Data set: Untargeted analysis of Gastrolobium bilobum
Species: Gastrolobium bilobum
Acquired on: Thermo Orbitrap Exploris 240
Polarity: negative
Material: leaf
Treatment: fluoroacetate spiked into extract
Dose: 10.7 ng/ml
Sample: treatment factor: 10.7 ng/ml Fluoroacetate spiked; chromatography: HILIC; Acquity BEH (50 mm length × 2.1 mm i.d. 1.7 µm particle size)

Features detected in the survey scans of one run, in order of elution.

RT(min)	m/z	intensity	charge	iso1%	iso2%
0.60	201.958	7.9e4	-	-	-
0.60	164.836	7.1e4	-	-	-
0.60	185.963	6.4e4	-	-	-
0.60	187.942	5.6e5	-	-	-
0.60	160.842	2.0e5	-	-	-
0.60	173.963	1.6e5	-	-	-
0.60	247.963	1.4e5	-	-	-
0.60	163.040	9.0e4	-	-	-
0.60	386.841	6.5e4	-	-	-
0.60	369.132	5.9e4	-	-	-
0.60	421.244	5.1e4	-	-	-
0.60	185.082	1.5e5	-	-	-
0.60	188.933	9.3e4	-	-	-
0.60	190.965	8.6e4	-	-	-
0.60	157.968	7.5e4	-	-	-
0.60	335.891	5.9e4	-	-	-
0.60	342.877	5.0e4	-	-	-
0.60	162.839	1.9e5	-	-	-
0.60	233.930	1.7e5	-	-	-
0.60	217.108	6.1e4	-	-	-
0.60	91.024	5.3e4	-	-	-
0.61	249.942	6.9e4	-	-	-
0.61	377.135	4.8e4	-	-	-
0.61	229.937	2.9e5	-	-	-
0.61	197.963	1.4e5	-	-	-
0.61	189.932	7.1e4	-	-	-
0.61	368.120	7.0e4	-	-	-
0.61	438.235	5.4e4	-	-	-
0.61	351.130	5.0e4	-	-	-
0.61	118.993	2.5e5	-	-	-
0.61	297.153	6.6e4	-	-	-
0.61	163.986	5.4e4	-	-	-
0.61	91.000	4.2e5	-	-	-
0.61	180.973	6.1e4	-	-	-
0.61	188.950	6.1e4	-	-	-
0.61	207.051	4.9e4	-	-	-
0.62	404.120	1.2e5	-	-	-
0.62	387.130	1.1e5	-	-	-
0.62	392.156	8.6e4	-	-	-
0.62	440.131	8.4e4	-	-	-
0.62	375.166	1.6e5	1	16	-
0.62	377.101	4.9e4	-	-	-
0.62	425.176	1.1e5	-	-	-
0.62	371.099	4.7e4	-	-	-
0.62	377.182	1.1e5	-	-	-
0.62	414.102	8.2e4	-	-	-
0.62	119.947	7.3e4	-	-	-
0.62	438.162	6.9e4	-	-	-
0.62	313.106	5.3e4	-	-	-
0.63	346.114	4.7e5	1	15	-
0.63	336.086	2.0e5	1	14	26
0.63	323.135	1.8e5	-	-	-
0.63	363.105	2.4e5	1	14	-
0.63	388.089	1.6e5	1	22	-
0.63	180.900	1.3e5	-	-	-
0.63	507.115	1.3e5	1	33	-
0.63	231.081	8.7e4	-	-	-
0.63	379.115	4.8e4	-	-	-
0.63	171.066	9.7e4	-	-	-
0.64	340.125	8.2e4	-	-	-
0.64	170.046	5.3e4	-	-	-
0.64	451.202	3.3e5	-	-	-
0.64	502.199	6.8e4	-	-	-
0.64	424.183	6.8e4	-	-	-
0.64	517.170	5.5e4	-	-	-
0.64	189.040	4.7e4	-	-	-
0.65	215.093	6.2e4	-	-	-
0.65	215.056	1.6e5	-	-	-
0.65	549.177	5.5e4	-	-	-
0.65	174.059	4.8e4	-	-	-
0.65	423.179	3.1e5	-	-	-
0.66	102.020	8.2e4	-	-	-
0.66	50.022	6.3e4	-	-	-
0.66	227.060	5.0e4	-	-	-
0.66	53.012	1.3e5	-	-	-
0.66	273.023	7.7e4	-	-	-
0.66	159.030	2.9e5	-	-	-
0.66	213.017	1.7e5	-	-	-
0.66	222.026	7.4e4	-	-	-
0.67	341.030	7.7e4	-	-	-
0.67	215.014	6.4e4	-	-	-
0.67	232.931	5.8e5	-	-	-
0.67	194.906	1.2e5	-	-	-
0.67	132.030	1.1e5	-	-	-
0.67	291.033	3.3e5	1	11	-
0.68	240.036	5.6e5	-	-	-
0.68	232.119	6.4e4	-	-	-
0.68	223.909	5.5e4	-	-	-
0.68	591.097	8.4e4	1	36	-
0.68	325.093	7.1e4	-	-	-
0.68	354.104	6.8e4	-	-	-
0.68	177.903	5.7e4	-	-	-
0.68	53.012	2.0e5	-	-	-
0.68	120.032	1.6e5	-	-	-
0.68	233.937	1.3e5	-	-	-
0.68	545.091	1.3e5	-	-	-
0.68	332.060	6.4e4	-	-	-
0.68	273.891	5.1e4	-	-	-
0.69	223.046	1.5e5	-	-	-
0.69	480.245	5.6e4	-	-	-
0.69	177.040	1.8e5	-	-	-
0.69	375.091	1.7e5	-	-	-
0.69	188.942	7.1e4	-	-	-
0.69	562.081	5.3e4	-	-	-
0.69	542.105	5.1e4	-	-	-
0.69	102.932	4.9e4	-	-	-
0.69	200.020	7.0e4	-	-	-
0.69	358.101	1.2e5	1	29	-
0.69	364.125	5.0e4	-	-	-
0.70	53.012	1.9e5	-	-	-
0.70	623.034	5.7e4	-	-	-
0.70	561.065	5.1e4	-	-	-
0.70	513.081	9.1e4	-	-	-
0.70	206.067	1.9e5	1	14	-
0.70	223.057	1.1e5	-	-	-
0.70	281.063	1.7e5	1	17	-
0.70	267.953	5.0e4	-	-	-
0.71	254.044	5.4e4	-	-	-
0.71	447.187	5.6e4	-	-	-
0.71	504.172	5.5e4	-	-	-
0.72	385.114	1.9e5	-	-	-
0.72	412.182	5.0e4	-	-	-
0.72	390.870	1.0e5	1	29	-
0.72	113.989	8.7e4	-	-	-
0.72	313.106	5.1e4	-	-	-
0.72	448.110	1.6e5	1	26	-
0.72	263.002	9.4e4	-	-	-
0.72	464.177	6.4e4	-	-	-
0.72	386.118	5.5e4	-	-	-
0.73	227.056	4.2e5	-	-	-
0.74	165.023	8.5e4	-	-	-
0.74	293.176	6.7e4	-	-	-
0.74	389.135	6.4e4	1	34	-
0.74	418.099	1.7e5	1	20	-
0.74	212.005	9.1e4	-	-	-
0.74	187.061	3.7e5	-	-	-
0.74	244.005	8.3e4	-	-	-
0.74	435.224	7.3e4	-	-	-
0.74	286.018	5.1e4	-	-	-
0.75	355.104	1.3e5	1	23	-
0.75	162.085	8.7e4	-	-	-
0.75	181.072	7.1e4	-	-	-
0.75	177.023	5.5e4	-	-	-
0.76	125.047	5.1e4	-	-	-
0.76	406.135	6.2e4	-	-	-
0.76	236.041	5.6e4	-	-	-
0.76	213.880	9.0e4	-	-	-
0.76	164.836	7.5e4	-	-	-
0.77	340.089	6.2e4	-	-	-
0.77	170.871	5.0e4	-	-	-
0.77	304.065	5.0e4	-	-	-
0.77	300.109	5.5e5	1	15	-
0.77	171.832	4.7e4	-	-	-
0.77	173.046	2.0e5	-	-	-
0.77	363.105	1.5e5	1	19	-
0.77	314.013	8.0e4	-	-	-
0.77	346.114	2.8e5	1	18	-
0.77	336.086	1.2e5	-	-	-
0.77	253.068	9.0e4	-	-	-
0.78	102.949	9.1e4	-	-	-
0.78	169.834	7.2e4	-	-	-
0.78	191.855	7.0e4	-	-	-
0.79	129.976	1.3e5	-	-	-
0.79	216.877	9.7e4	-	-	-
0.79	337.114	6.8e4	-	-	-
0.79	227.059	5.6e4	-	-	-
0.79	362.875	4.9e4	-	-	-
0.79	131.035	2.6e5	-	-	-
0.79	241.899	8.8e4	-	-	-
0.79	167.837	6.9e4	-	-	-
0.79	182.897	5.0e4	-	-	-
0.79	136.910	4.7e4	-	-	-
0.79	426.116	1.0e5	-	-	-
0.79	135.044	9.5e4	-	-	-
0.79	296.136	7.8e4	-	-	-
0.79	387.130	5.8e4	-	-	-
0.80	195.051	8.8e4	-	-	-
0.80	192.929	8.8e4	-	-	-
0.80	348.072	6.1e4	-	-	-
0.80	243.899	5.4e4	-	-	-
0.80	248.960	5.0e4	-	-	-
0.80	257.819	8.6e4	-	-	-
0.80	255.822	7.9e4	-	-	-
0.80	326.903	7.5e4	-	-	-
0.80	263.038	1.5e5	-	-	-
0.80	512.204	7.3e4	-	-	-
0.81	185.022	1.9e5	-	-	-
0.81	101.024	1.8e5	-	-	-
0.81	212.041	1.6e5	-	-	-
0.81	358.101	1.3e5	-	-	-
0.81	327.087	7.2e4	-	-	-
0.81	248.887	4.8e4	-	-	-
0.81	363.120	7.0e4	-	-	-
0.81	187.019	7.0e4	-	-	-
0.81	339.067	5.8e4	-	-	-
0.81	363.081	5.5e4	-	-	-
0.81	285.909	5.1e4	-	-	-
0.81	149.046	2.3e5	-	-	-
0.81	348.102	1.2e5	-	-	-
0.81	224.079	4.7e4	-	-	-
